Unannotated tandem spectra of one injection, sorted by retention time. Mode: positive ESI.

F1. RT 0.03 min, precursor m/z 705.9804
(705.9785,375); (645.0236,93); (644.0113,1000); (602.0242,403); (538.0029,54)

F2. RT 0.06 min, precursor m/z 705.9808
(705.9820,359); (685.9896,50); (645.0078,113); (644.0109,1000); (622.0237,70); (603.0245,61); (602.0228,204)

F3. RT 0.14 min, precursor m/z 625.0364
(623.0317,182); (622.0289,1000); (558.0158,38); (540.0066,113); (477.9893,46); (475.9941,27); (455.9881,23); (393.9718,24)

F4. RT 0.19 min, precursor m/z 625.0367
(623.0320,196); (622.0292,1000); (558.0176,39); (540.0065,116); (477.9893,38); (475.9931,23); (455.9880,21); (393.9716,23)

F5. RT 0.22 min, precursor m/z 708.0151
(365.1089,63); (352.8936,38); (350.8152,32); (348.8205,37); (344.9918,33); (302.8328,46); (287.9431,37); (283.0219,37); (280.8276,33); (264.8532,32); (254.9603,37); (248.8694,62); (242.9260,37); (234.8914,71); (232.8965,159); (230.9384,32); (226.9518,45); (224.8632,37); (222.8668,80); (219.0283,284); (218.9191,101); (216.9226,62); (208.9714,39); (207.0145,67); (206.8906,38); (204.0573,116); (203.0526,1000); (192.9995,148); (191.0403,63); (180.9012,33); (177.0241,207); (165.9878,32); (164.9303,139); (114.8928,82); (112.8959,222); (96.9220,68)

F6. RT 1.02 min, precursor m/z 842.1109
(839.0725,42); (645.0190,75); (644.0025,143); (222.0948,153); (221.0904,1000)

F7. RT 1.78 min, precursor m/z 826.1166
(645.0151,28); (644.0098,56); (623.0298,156); (622.0301,1000); (540.0109,28); (205.0966,175); (203.0536,100); (189.0761,67); (188.0712,256)

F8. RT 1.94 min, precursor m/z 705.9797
(705.9791,367); (685.9881,55); (645.0083,55); (644.0112,1000); (602.0271,240)

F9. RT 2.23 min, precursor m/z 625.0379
(623.0319,183); (622.0287,1000); (558.0168,37); (540.0063,112); (477.9893,43); (475.9943,24); (393.9714,23)

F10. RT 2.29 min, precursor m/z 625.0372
(623.0320,188); (622.0286,1000); (558.0160,40); (540.0062,111); (477.9897,43); (475.9930,26); (455.9866,22); (393.9711,26)

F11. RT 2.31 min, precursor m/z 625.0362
(623.0321,180); (622.0287,1000); (558.0159,37); (540.0062,115); (477.9904,44); (475.9936,26); (455.9880,23); (393.9712,23)

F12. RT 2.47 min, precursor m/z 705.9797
(705.9841,314); (685.9774,102); (645.0144,97); (644.0095,1000); (602.0241,207); (582.0205,88)

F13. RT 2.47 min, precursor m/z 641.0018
(622.0239,322); (602.0239,1000)

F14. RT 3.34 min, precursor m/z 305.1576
(305.1564,1000); (297.0811,32); (285.0057,39); (275.0145,29); (257.0097,28); (157.0770,34); (147.0434,51); (138.0626,40); (137.0604,109); (69.0333,38)

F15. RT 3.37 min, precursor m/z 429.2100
(429.2095,1000); (272.0646,45); (271.0604,574); (203.0521,54); (191.1026,42); (147.0459,89); (131.0491,140)

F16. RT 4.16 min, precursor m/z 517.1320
(515.1867,1000); (471.1237,51); (355.1128,54); (296.1869,61); (295.1875,53); (271.0594,289); (179.0328,94); (153.0178,75); (133.0874,50); (121.0672,60)

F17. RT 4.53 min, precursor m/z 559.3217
(548.3582,174); (515.3290,81); (471.2165,70); (435.2703,223); (426.2026,75); (369.1035,61); (367.1602,77); (358.1387,229); (357.1816,68); (341.1122,138); (340.1282,75); (339.1707,83); (322.1865,236); (309.0384,116); (305.1605,83); (289.0541,324); (271.0424,75); (253.1632,134); (244.0931,507); (228.1356,223); (227.0664,68); (226.0839,132); (216.0981,155); (213.1605,326); (200.1392,244); (199.0729,71); (198.0903,70); (186.1692,181); (185.1647,1000); (183.1110,65); (181.0583,104); (175.1151,76); (166.0855,97); (87.0564,66); (86.0974,562); (72.0811,138)

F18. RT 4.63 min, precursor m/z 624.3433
(622.0289,1000); (558.0168,35); (540.0052,115); (477.9902,46); (475.9941,23); (455.9880,22); (393.9713,21)

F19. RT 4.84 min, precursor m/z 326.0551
(148.0481,79); (147.0439,1000); (119.0485,293); (91.0545,59)

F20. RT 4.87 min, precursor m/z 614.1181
(555.2750,24); (526.0724,25); (522.0787,25); (507.0585,38); (489.0479,51); (460.0654,32); (451.0306,23); (379.0310,97); (361.0233,140); (345.0140,34); (344.0152,25); (343.0134,127); (332.0835,94); (331.0800,1000); (326.0098,23); (325.0057,87); (310.0391,39); (309.0373,357); (308.0306,417); (288.0584,39); (287.0564,231); (203.0002,53); (148.0493,93); (147.0446,767); (119.0494,38)

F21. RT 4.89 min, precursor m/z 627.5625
(625.0361,210); (624.0339,1000); (623.0266,56); (622.0264,78); (560.0113,46); (542.0032,96); (541.0117,49); (479.9920,50); (477.9970,61); (456.9999,51); (324.9931,46); (288.9265,42); (287.0545,94); (178.0558,52); (177.0552,254); (147.0444,73); (145.0278,55)

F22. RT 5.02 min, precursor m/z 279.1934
(279.1921,1000); (277.1673,173); (187.1176,53); (158.9942,40); (105.0699,147)

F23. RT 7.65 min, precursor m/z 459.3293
(459.3293,1000)

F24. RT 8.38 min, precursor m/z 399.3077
(399.3078,1000); (312.2953,139); (311.2951,757)

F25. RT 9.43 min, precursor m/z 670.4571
(670.4550,1000); (575.5034,37); (311.2981,65)

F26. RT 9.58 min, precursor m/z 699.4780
(699.4764,1000); (601.5134,65); (600.5009,41); (599.5039,49); (339.2869,56); (184.0760,102)

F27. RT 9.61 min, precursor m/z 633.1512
(633.1509,1000); (431.0864,8); (373.0997,10); (371.1054,7); (361.0272,15); (360.0332,6); (358.0713,18); (357.0673,44); (356.0692,14); (355.0713,23); (343.0219,5); (341.0193,9); (301.0556,14); (300.0667,10); (299.0629,17); (287.0075,10); (286.0141,9); (285.0113,14); (283.0529,7); (282.0497,11); (269.0001,7); (267.9991,8); (267.0003,9); (225.0472,12); (224.0641,11); (223.0649,18); (184.8934,6); (149.0460,10); (95.0864,6); (73.0463,6)

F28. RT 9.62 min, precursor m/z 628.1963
(625.0366,72); (624.0295,25); (445.1188,37); (430.0922,79); (429.0872,101); (373.0968,79); (372.1019,80); (371.1023,196); (360.0282,80); (359.0272,177); (358.0710,34); (357.0684,152); (356.0714,328); (355.0709,1000); (343.0215,25); (341.0173,173); (301.0597,27); (300.0607,116); (299.0619,282); (297.0819,75); (287.0077,30); (286.0136,71); (285.0089,318); (282.0533,61); (281.0511,252); (268.9962,56); (268.0023,54); (266.9991,167); (226.0427,30); (225.0455,190); (224.0653,122); (223.0634,471); (207.0323,73); (167.0558,26); (149.0453,70); (73.0477,80)

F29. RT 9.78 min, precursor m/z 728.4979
(728.4971,1000); (686.4380,158); (685.4357,349); (589.5596,55); (367.3229,59); (340.2997,68); (339.2938,196); (337.2761,62); (184.0741,229); (123.1173,43)

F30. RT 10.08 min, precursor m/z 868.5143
(868.5102,359); (866.4959,76); (687.6237,85); (685.6168,79); (681.5750,41); (594.2793,142); (593.2821,416); (592.2632,79); (307.9814,64); (306.9830,113); (305.9814,1000); (303.9834,74); (184.0741,778); (104.1064,41)

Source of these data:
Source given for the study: food metagenome
MS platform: maXis
Preparation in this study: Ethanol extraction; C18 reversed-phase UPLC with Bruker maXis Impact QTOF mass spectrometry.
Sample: material: food; method: C18 RP-UPLC, Bruker maXis Impact QTOF; extract: ethanol
Study: ONR - Human Diet - QTOF
Repository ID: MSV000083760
